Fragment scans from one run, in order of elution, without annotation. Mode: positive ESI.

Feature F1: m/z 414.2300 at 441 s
115.1147:1 137.0532:1 207.0591:2 209.1581:1 270.2736:2 277.7888:1 283.3173:2 301.0627:16 302.1924:3 324.2477:1 326.8619:8 329.1085:6 329.9794:2 337.2712:2 344.9641:2 350.8809:2 354.1412:3 356.2254:3 357.2063:14 367.3168:2 369.4001:1 371.1797:2 379.1930:3 396.3863:13 397.2502:18 405.6905:3 406.3556:3 414.2274:100

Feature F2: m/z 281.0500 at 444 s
105.0295:6 109.1495:5 111.1352:4 123.1179:5 127.1587:6 135.1596:4 136.9273:5 148.9837:3 149.9738:5 151.0553:9 155.1380:6 169.1183:4 171.1761:3 179.1466:8 183.1752:4 193.1755:6 197.2189:6 204.9702:13 206.2465:32 207.1850:55 209.0958:3 210.0428:4 221.2421:6 223.1475:13 239.1232:7 245.2678:17 263.1494:100 264.2590:5

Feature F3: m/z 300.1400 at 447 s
109.1350:5 111.1156:4 127.1617:4 138.0227:6 141.1161:3 154.0633:3 155.1568:7 158.1121:9 164.8493:9 167.1107:9 167.9091:7 182.0886:5 202.1032:10 207.1552:5 211.1115:3 225.9799:13 240.0510:17 241.1147:13 241.9783:12 247.0943:5 254.1904:36 270.2552:5 272.2042:29 282.1322:56 283.1955:100 284.1962:8 291.2156:14 297.8458:4

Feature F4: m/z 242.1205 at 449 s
79.1008:12 80.0964:6 81.0134:7 95.0750:6 108.9877:18 112.1056:10 119.0947:6 124.0993:19 145.0080:9 151.1701:6 156.0920:16 163.1376:7 164.9266:18 168.0881:15 169.0869:28 182.0350:90 183.1669:12 184.0120:25 185.1550:14 195.1263:9 196.1507:16 200.0892:46 206.1484:13 214.7796:14 223.1979:37 224.1677:100 225.1984:78 225.9955:6

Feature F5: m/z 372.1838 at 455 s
113.1044:2 164.0283:3 178.1815:2 186.0697:3 187.1917:4 207.1142:5 209.1772:3 232.2559:2 240.2177:3 244.2513:3 260.2204:2 266.2150:2 269.0760:6 287.0071:8 299.1868:4 312.2476:7 313.3641:5 314.2527:6 329.3428:3 330.1656:6 331.1418:2 337.3379:5 354.4337:18 355.1785:25 356.0787:60 357.0689:6 362.9263:2 372.1844:100

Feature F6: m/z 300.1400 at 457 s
102.0771:8 110.0298:6 112.0270:4 168.0736:7 176.9405:13 181.0518:4 183.2092:4 184.1828:5 206.0491:11 223.1119:3 236.0486:3 236.9965:8 240.1406:11 245.2020:3 254.1444:6 256.0170:6 258.2185:3 259.1374:7 282.1450:100 283.2203:41 291.7507:6

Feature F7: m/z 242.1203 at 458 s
88.0019:4 98.1010:5 111.1185:4 113.1232:4 114.0993:8 121.1161:10 129.9102:3 135.0633:12 139.1311:11 142.1596:33 156.0464:5 164.8918:6 166.0459:9 169.1070:20 172.1891:6 182.0767:33 183.0385:6 184.2117:25 185.2123:10 197.0787:2 198.0646:12 200.0969:33 200.8589:3 205.0638:19 208.2589:5 212.2038:5 224.2050:100 225.2593:64

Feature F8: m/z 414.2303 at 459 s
137.0463:11 225.9930:9 227.0997:10 277.9205:9 282.0291:8 283.0024:8 300.9818:49 302.1426:18 307.0518:8 310.2841:9 311.0839:8 326.9649:43 328.8997:48 341.2026:8 344.8675:12 350.6540:27 354.0304:21 355.0463:20 356.0105:15 357.1412:56 369.1300:8 378.3229:13 379.3411:18 383.1372:7 395.2312:46 396.1806:58 397.2215:100 405.8093:11

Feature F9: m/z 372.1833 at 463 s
186.0581:1 330.8472:1 372.1837:100

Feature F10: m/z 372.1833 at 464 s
181.1414:10 186.9925:13 241.1492:16 242.2665:14 248.2770:11 249.0623:15 256.1528:13 259.2755:13 260.3215:11 269.2104:10 276.7740:13 282.1118:12 283.2450:11 287.2354:13 289.2095:10 309.0410:21 312.3243:27 313.1803:11 314.2427:19 319.2236:20 325.2560:9 330.0626:15 336.2194:16 337.2223:20 354.2524:46 355.3658:100 356.2009:42 364.2610:9

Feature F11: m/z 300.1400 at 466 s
91.0583:13 105.9815:11 113.9524:8 132.1623:5 164.9590:8 169.0117:7 171.1045:3 173.0060:10 175.9530:13 183.1340:5 189.1584:4 195.1689:6 207.1558:6 209.0034:6 209.8969:4 214.9908:9 219.0948:15 221.1279:5 226.0764:6 240.2278:17 242.0932:13 244.9928:7 264.2256:4 265.2152:13 272.0123:4 282.1704:100 283.1808:81 287.8028:5

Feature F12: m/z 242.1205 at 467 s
80.9892:4 98.0687:4 116.0806:17 122.0512:4 129.9632:8 142.0837:6 144.0717:3 153.0738:4 154.1320:12 155.0816:5 157.0867:2 165.7973:3 168.9692:3 179.2249:3 181.1470:7 181.9601:50 183.2333:3 188.1944:2 195.8873:4 198.9946:6 200.0196:28 206.1324:28 206.8384:4 214.0967:5 215.1498:2 224.0502:100 225.1765:33 239.9371:2

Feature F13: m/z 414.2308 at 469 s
139.0819:7 165.0487:7 252.0334:8 254.9827:7 266.1428:7 270.1366:10 276.7006:7 277.9287:13 279.0157:7 297.0864:9 301.0999:100 302.1100:13 328.8749:40 329.6701:14 350.8037:26 353.4161:8 354.2182:12 355.1117:7 356.1439:9 357.0319:88 365.2137:7 369.2370:9 379.0482:10 382.0970:10 395.2303:13 396.2984:45 397.1728:68 405.6758:12

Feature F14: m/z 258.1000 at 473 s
95.0394:6 129.0161:3 138.0208:4 139.0567:4 151.9865:8 163.0714:9 164.1513:11 164.8048:10 171.0275:5 172.9519:8 180.0669:3 183.1692:19 184.2336:7 197.0433:3 198.0517:3 199.0231:16 200.0504:3 201.9506:3 210.8012:6 212.1797:8 213.1413:5 214.9381:7 216.1014:8 217.0514:3 226.1179:3 230.1641:17 240.2780:81 241.1268:100

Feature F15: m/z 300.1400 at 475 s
85.0863:14 94.8979:9 112.0682:40 123.9365:15 156.0037:11 159.1869:29 161.0361:22 167.0093:11 170.0159:12 182.0927:9 186.1146:13 196.0867:11 199.0881:12 208.2346:19 212.0891:39 219.2558:7 225.9154:10 240.1062:86 245.2040:10 255.1456:39 258.8716:11 264.1246:27 265.1333:11 268.2132:29 274.9888:8 281.1088:7 282.1357:91 283.2320:100

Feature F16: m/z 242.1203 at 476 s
81.0589:12 88.1020:9 106.1125:10 109.1187:9 123.1312:7 126.1566:6 143.1803:5 149.1793:5 154.1593:13 169.1967:22 170.9950:4 176.2234:8 180.1125:8 182.1483:57 183.0120:6 194.8919:8 196.0371:14 197.1671:12 200.0365:22 200.9679:11 205.2273:5 206.0984:9 207.0928:11 209.1234:6 211.0890:5 214.1767:7 223.9895:100 224.9838:50

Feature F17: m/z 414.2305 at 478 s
107.9326:10 224.0513:7 253.1876:6 255.2249:14 266.1496:7 268.1107:10 268.9971:10 273.1525:9 284.0514:10 294.9234:12 298.9478:11 301.0858:59 302.1823:24 326.8715:8 328.8837:63 329.7602:10 350.3985:6 351.0541:21 354.2200:7 355.2853:12 356.4142:19 357.1650:80 371.1170:11 378.2354:12 379.1450:21 395.1962:16 396.2380:72 397.1898:100

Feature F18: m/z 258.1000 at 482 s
65.0689:14 83.0256:6 85.0945:2 105.1388:6 110.9890:7 116.1132:5 119.9991:5 123.1298:3 136.8567:2 138.1206:5 150.1615:11 152.8846:5 164.1599:9 186.0583:3 194.2071:10 198.1179:21 213.1259:13 214.1376:6 216.1708:6 217.2201:3 220.1343:4 222.1017:5 230.2859:2 238.9393:8 240.2185:61 241.2280:100 243.2107:3

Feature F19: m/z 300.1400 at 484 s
98.1115:5 109.0732:6 121.0309:6 124.1113:5 130.9905:7 136.9787:6 142.0042:4 164.9684:6 168.0889:35 171.0985:4 189.2344:29 210.2150:16 225.1390:5 228.2781:5 230.0909:6 239.0964:4 239.9476:17 241.1383:48 254.1657:18 258.0077:13 264.2182:4 265.2460:10 268.9353:5 270.2507:6 277.2614:5 281.1856:8 282.2910:100 283.2620:67

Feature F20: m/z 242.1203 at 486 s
81.0525:16 88.0379:9 122.9073:28 124.0559:5 127.9744:3 142.1829:8 143.1573:5 145.0176:8 146.1852:7 148.1042:14 154.0496:4 156.9474:14 169.0117:5 169.9551:5 174.0222:5 181.8894:48 183.1758:10 184.8782:6 196.0775:10 200.0178:32 201.1008:11 205.0846:7 206.1219:12 207.1292:4 213.1342:5 214.2608:6 224.0438:100 224.9712:73

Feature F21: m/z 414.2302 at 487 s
133.0280:7 168.0967:13 193.9550:7 208.9946:7 210.0313:14 224.2583:11 252.8739:8 277.8967:13 278.8697:8 283.1794:7 301.1408:71 302.1763:29 327.0260:9 328.8380:43 329.9940:9 350.8277:34 354.1222:10 356.0331:7 357.1490:100 369.3699:7 371.1777:12 372.2581:7 379.1257:29 395.4117:28 396.1990:68 397.2494:95 405.3240:13 406.2433:7

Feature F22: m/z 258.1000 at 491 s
97.9798:3 100.0719:4 123.1377:3 128.0805:5 140.9349:2 167.0671:8 174.0370:5 188.8789:10 197.8839:9 199.0808:8 213.0605:8 214.2295:7 214.9662:6 216.2387:13 217.9796:9 221.0189:5 223.1766:33 226.2086:2 239.9888:57 241.1129:100

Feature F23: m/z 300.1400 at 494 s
115.1259:5 138.0854:7 152.1231:7 154.1071:7 167.1068:2 168.1005:16 170.1991:7 174.2162:2 175.2024:2 193.2376:2 194.1285:8 200.1216:5 205.0305:7 210.9651:15 212.1524:7 226.1109:2 240.0502:31 241.2037:7 250.1223:6 254.2606:25 255.2079:8 258.1213:8 264.2968:4 270.1089:3 272.2988:13 282.2359:84 283.1103:100 291.0194:7

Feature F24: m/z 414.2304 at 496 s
107.9737:8 123.0045:11 137.0720:9 187.1317:10 256.1846:13 283.1109:12 293.2320:8 300.1783:10 301.0132:53 302.1433:27 314.2303:11 326.9465:9 328.1023:9 328.8775:62 329.8116:21 344.9630:8 350.7304:19 353.3811:10 354.3162:20 357.1698:95 361.2097:15 370.1148:13 373.0175:8 377.6698:13 396.2455:85 397.1213:100 398.2543:8 405.9285:13

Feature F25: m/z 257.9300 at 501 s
72.0548:8 98.1123:5 115.0261:6 127.9626:4 129.0592:14 130.1093:6 131.1652:5 133.0931:7 136.0138:6 140.0002:8 155.1816:9 157.0833:6 167.0232:11 172.0864:13 173.1315:4 182.1094:6 186.0892:5 190.0636:8 197.1046:14 198.0360:6 199.2506:7 211.9204:17 222.0175:7 223.1779:5 230.1077:8 239.2618:17 240.2913:47 241.1762:100

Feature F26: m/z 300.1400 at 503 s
72.0207:3 99.0391:4 144.0199:2 147.1468:5 156.9742:6 162.0891:8 164.9662:7 181.1050:4 183.9218:8 196.0490:3 218.0593:4 223.1900:3 225.0557:7 240.1459:13 241.0027:5 242.1736:5 245.0247:7 254.1296:5 257.7802:6 263.9742:4 282.1118:51 283.1654:100

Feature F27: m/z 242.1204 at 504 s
123.0327:9 125.1249:5 128.0072:9 142.1015:7 151.1881:4 154.0216:3 156.1194:2 156.9750:3 160.2052:2 167.1447:2 168.1148:5 182.2082:50 183.1647:33 183.9469:12 185.0697:4 188.1971:7 196.2004:8 197.0554:4 199.2559:5 200.1847:7 204.2287:2 206.2008:9 210.2271:4 213.1972:3 214.1483:5 224.0768:100 225.1243:27 225.8009:8

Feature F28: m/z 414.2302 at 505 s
106.9992:2 147.9671:1 152.1823:2 207.1267:2 224.1103:2 238.7584:3 251.1631:2 277.9273:1 278.9765:3 284.1060:2 301.0944:13 302.2360:3 325.3884:1 327.1454:2 328.8226:12 340.2893:1 351.0016:2 353.1729:2 356.3503:2 357.1267:16 372.2697:2 379.3752:3 395.4103:4 396.3600:7 397.1684:15 398.0799:2 406.2479:1 414.2345:100

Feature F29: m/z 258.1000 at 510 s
81.0785:2 100.1294:3 101.1015:3 110.1032:7 113.1359:3 123.9934:2 155.9563:2 169.1157:4 173.0560:3 185.1364:4 198.0545:12 199.8822:7 212.9152:15 217.0898:5 220.1706:3 222.8105:5 224.2754:11 226.2459:8 227.9714:4 230.1412:8 240.2010:35 241.1186:100

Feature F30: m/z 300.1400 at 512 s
113.0722:4 121.1290:5 123.0826:6 141.0378:5 165.0852:4 168.2156:6 200.1212:4 209.1616:3 211.1725:2 214.7758:22 226.1989:5 236.9181:8 240.2823:14 241.0649:12 250.2708:2 253.2497:14 256.1335:7 256.7520:7 258.1556:8 282.0735:100 283.2802:59 284.1683:4

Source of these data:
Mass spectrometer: LTQ Velos ETD
Study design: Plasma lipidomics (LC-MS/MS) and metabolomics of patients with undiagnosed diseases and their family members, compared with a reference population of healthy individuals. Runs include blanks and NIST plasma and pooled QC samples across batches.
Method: LC-MS/MS lipidomics, positive mode
Run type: blank
Title: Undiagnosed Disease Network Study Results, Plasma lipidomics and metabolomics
